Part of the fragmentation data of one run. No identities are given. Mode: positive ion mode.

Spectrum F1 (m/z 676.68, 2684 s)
338.3414:100
303.3044:62
321.3147:58
393.2971:34
339.3447:28
233.1745:23
340.3560:22
322.3183:19
304.3073:16
621.4199:14
505.3348:14
268.2629:13
563.3763:12
282.2785:11
394.3011:11
284.2939:10
353.1261:9
447.2942:8
389.2502:8
521.3066:8
205.1957:7
579.3513:7
191.1794:7
463.2660:7
283.2614:6
247.2422:6
637.3945:6
309.2785:6

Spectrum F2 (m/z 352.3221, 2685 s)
95.0860:100
81.0705:89
57.0707:63
109.1015:55
71.0863:51
67.0550:47
69.0706:47
83.0861:45
97.1017:33
123.1171:31
311.1888:26
89.0603:25
121.1014:23
135.1168:19
85.1018:18
107.0859:16
241.0018:15
93.0704:14
55.0551:13
149.1324:11
137.1325:11
111.1172:11
153.0209:11
293.1785:10
133.1012:10
217.0367:10
131.0004:9
101.0601:9

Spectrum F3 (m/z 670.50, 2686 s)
670.4943:100
520.2998:19
521.3040:10
413.2653:7
311.2936:5
283.2625:5
227.2004:5
355.0693:5
522.3015:4
414.2683:4
233.1742:3
285.0100:3
313.2036:3
359.0284:3
621.4186:2
299.0618:2
447.2909:2
301.1403:2
563.3746:2
331.2110:2
637.3929:2
389.2487:1
312.2979:1
505.3322:1
309.2786:1
284.2649:1
393.2958:1
225.0421:1

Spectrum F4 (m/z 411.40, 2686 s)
301.1406:100
189.0158:29
149.0233:21
171.0052:17
150.0266:12

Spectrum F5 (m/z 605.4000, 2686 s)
239.1065:100
353.1268:67
335.1159:32
175.1329:26
240.1099:24
429.2326:20
483.1315:16
241.0015:15
413.2656:14
217.1046:13
595.2553:13
233.1742:13
354.1302:13
213.1460:13
222.9910:11
371.0063:9
465.2520:9
577.3784:8
563.3771:8
447.2946:7
215.1255:7
430.2373:7
505.3345:7
336.1198:6
447.2396:6
596.2577:5
389.2508:5
339.2188:5

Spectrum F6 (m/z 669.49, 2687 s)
669.4909:100
520.3003:13
521.3034:5
413.2654:4
283.2628:3
311.2936:3
355.0697:2
228.2037:2
522.3021:2
233.1745:2
227.2001:2
285.0090:1
359.0272:1
313.2032:1
299.0609:1
301.1411:1
312.2957:1
414.2698:1
563.3771:1
284.2659:1
621.4210:1
353.1260:1
331.2128:1
229.2061:1
447.2920:1
360.0295:1
464.2336:1
309.2778:1

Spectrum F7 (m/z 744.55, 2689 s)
413.2661:100
433.2325:53
414.2694:33
313.2735:23
353.1274:19
301.1408:18
335.1166:15
359.0282:15
233.1746:13
299.0615:12
355.0697:10
434.2355:10
679.4593:9
737.5019:8
355.2822:8
285.0094:8
309.2787:7
447.2925:7
505.3345:7
415.2209:7
314.2770:6
621.4191:6
563.3762:6
389.2500:6
338.3417:6
360.0290:6
307.2629:5
358.1954:5

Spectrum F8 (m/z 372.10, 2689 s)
129.0547:100
285.0092:79
111.0444:73
286.0096:22
147.0651:16
287.0069:15
355.0693:14
268.2632:10
268.9774:9
299.0612:8
130.0580:8
112.0476:6
313.2053:6
356.0697:6

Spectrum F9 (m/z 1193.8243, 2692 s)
413.2660:100
301.1408:46
414.2692:30
189.0159:13
171.0052:10
302.1441:10
415.2723:4

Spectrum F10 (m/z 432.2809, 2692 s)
98.9846:100
149.0229:24
73.0476:13
71.0863:8
75.0007:6
93.0714:5
52.9538:4

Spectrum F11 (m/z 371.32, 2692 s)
129.0547:100
285.0093:74
111.0444:70
286.0095:18
147.0651:17
355.0696:14
287.0070:12
268.2632:10
268.9774:9
130.0581:7
299.0612:6
112.0477:5
356.0697:5
313.2051:5

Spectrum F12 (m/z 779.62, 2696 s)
309.2785:100
413.2662:70
241.1794:56
227.2004:53
259.1901:47
233.1747:41
310.2828:30
355.0692:29
299.0612:28
737.5010:25
505.3303:24
359.0273:22
285.0091:20
621.4183:20
679.4652:20
441.2950:19
447.2923:19
563.3760:18
356.0705:18
301.1388:17
353.1260:16
361.0251:15
307.2625:15
357.0688:13
242.1823:13
300.0614:12
279.1582:12
360.0285:12

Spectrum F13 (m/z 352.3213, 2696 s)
95.0861:100
81.0705:88
57.0707:62
109.1015:54
71.0863:53
67.0550:45
69.0706:41
83.0861:41
311.1889:35
97.1017:34
123.1170:30
89.0603:25
85.1019:20
121.1014:20
135.1170:19
107.0859:17
93.0704:16
241.0017:16
153.0208:14
131.0005:13
55.0551:12
111.1173:12
137.1325:11
293.1787:11
227.2003:11
222.9919:11
217.0368:11
149.1323:10

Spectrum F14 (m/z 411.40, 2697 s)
301.1406:100
189.0157:29
149.0234:20
171.0051:20
150.0266:10

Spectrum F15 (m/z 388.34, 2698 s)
129.0547:100
111.0444:54
147.0651:25
285.0092:16
355.0695:14
133.0860:12
130.0580:7
356.0701:6
286.0098:4
112.0478:4

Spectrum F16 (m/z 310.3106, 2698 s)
69.0706:100
83.0861:92
97.1017:79
161.0961:78
57.0707:76
135.0441:69
95.0860:62
71.0863:59
81.0705:58
109.1016:41
135.1170:37
121.1014:35
111.1172:34
55.0551:28
93.0703:27
107.0859:27
149.1324:26
85.1017:25
123.1170:24
97.0653:24
114.0917:22
67.0550:21
111.0807:21
100.0762:20
125.0963:17
59.0500:12
139.1116:12
163.1484:11

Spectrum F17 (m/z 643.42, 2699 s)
253.1407:100
413.2657:81
414.2689:24
301.1407:17
254.1443:15
233.1747:5
641.4341:5
211.0941:5

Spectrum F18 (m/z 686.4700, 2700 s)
686.4672:100
233.1745:9
353.1271:8
413.2650:8
679.4569:6
505.3329:6
359.0275:6
414.2690:5
621.4190:5
297.2399:5
447.2935:5
563.3741:4
355.0684:4
335.1165:4
313.2019:4
285.0094:4
389.2487:4
222.9912:3
309.2777:3
283.2630:3
299.0613:3
356.0691:3
291.2148:3
241.0017:3
225.0430:2
255.2322:1
307.2613:1
331.2116:1

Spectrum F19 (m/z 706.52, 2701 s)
283.2628:100
227.2004:51
233.1745:8
255.2314:7
413.2658:6
199.1691:6
353.1271:5
637.3920:5
679.4587:5
695.4313:5
579.3524:4
521.3105:4

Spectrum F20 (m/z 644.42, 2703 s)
253.1408:100
413.2658:80
414.2691:26
301.1407:17
254.1441:15
233.1745:7
621.4164:5
211.0943:5
447.2926:5
563.3777:5
415.2730:5
505.3339:4

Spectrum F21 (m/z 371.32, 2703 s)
129.0547:100
285.0093:83
111.0444:75
286.0095:20
147.0650:16
355.0695:15
287.0067:13
268.9774:11
268.2634:10
130.0579:8
356.0700:6
299.0612:6
112.0477:6
313.2032:5
357.0688:4

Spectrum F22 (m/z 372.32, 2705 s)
129.0547:100
285.0092:84
111.0444:74
286.0095:27
147.0651:17
287.0070:17
355.0695:16
268.9772:11
268.2630:10
130.0581:8
299.0616:8
356.0706:7
112.0478:6
313.2041:6
357.0678:5

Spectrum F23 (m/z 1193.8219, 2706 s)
413.2660:100
301.1407:45
414.2691:25
189.0159:13
149.0233:10
171.0053:9
302.1438:7

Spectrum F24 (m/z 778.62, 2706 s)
355.0689:100
241.1792:95
299.0609:93
259.1902:78
227.2002:73
285.0090:72
359.0288:71
413.2657:71
309.2791:62
233.1744:60
368.3877:58
356.0699:45
441.2961:36
360.0281:34
357.0667:34
737.4954:34
300.0616:33
679.4572:33
223.0631:30
361.0267:28
389.2527:24
286.0091:24
621.4168:24
393.2959:24
353.1265:23
369.3928:23
225.0427:23
447.2907:22

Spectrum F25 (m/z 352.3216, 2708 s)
95.0861:100
81.0705:89
57.0707:56
109.1016:53
67.0550:49
71.0863:47
69.0706:44
83.0861:43
97.1017:32
311.1893:31
123.1171:29
121.1014:21
89.0603:21
135.1169:19
85.1018:15
93.0704:15
153.0207:14
107.0859:14
55.0551:14
241.0016:14
293.1778:13
111.1170:13
149.1324:12
217.0370:11
101.0601:10
137.1327:10
119.0859:10
131.0005:10

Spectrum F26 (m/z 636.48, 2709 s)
264.2684:100
265.2719:27
278.2840:21
175.1330:15
413.2662:12
231.1589:11
250.2528:11
233.1747:9
283.2621:9
311.2929:7
189.1123:7
621.4186:6
505.3340:6
563.3766:6
353.1273:5
279.2877:5
227.2009:5
339.2205:5
447.2937:4
414.2684:4

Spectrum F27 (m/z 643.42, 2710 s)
253.1408:100
413.2659:84
414.2692:24
301.1407:17
254.1441:14
641.4360:11
211.0940:5
233.1746:5
621.4187:4
563.3770:4
283.2622:4

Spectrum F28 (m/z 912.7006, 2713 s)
227.2004:100
255.2316:95
256.2351:16
228.2038:16
149.0234:9
71.0863:5
95.0860:5

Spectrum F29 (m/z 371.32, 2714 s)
129.0547:100
285.0093:84
111.0444:72
286.0097:24
147.0652:18
355.0695:15
287.0069:14
268.2628:10
268.9775:10
130.0579:7
356.0700:6
299.0613:6
112.0477:5

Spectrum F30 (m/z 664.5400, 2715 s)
227.2004:100
255.2317:62
199.1693:54
228.2038:16
495.2655:13
256.2350:11
200.1727:8
233.1744:7
496.2692:5
311.2940:5
621.4201:4

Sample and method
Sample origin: Theonella swinhoei
MS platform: Q Exactive
Preparation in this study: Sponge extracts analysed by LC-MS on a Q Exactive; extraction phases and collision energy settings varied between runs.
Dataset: Theonella swinhoei (white chemotype)
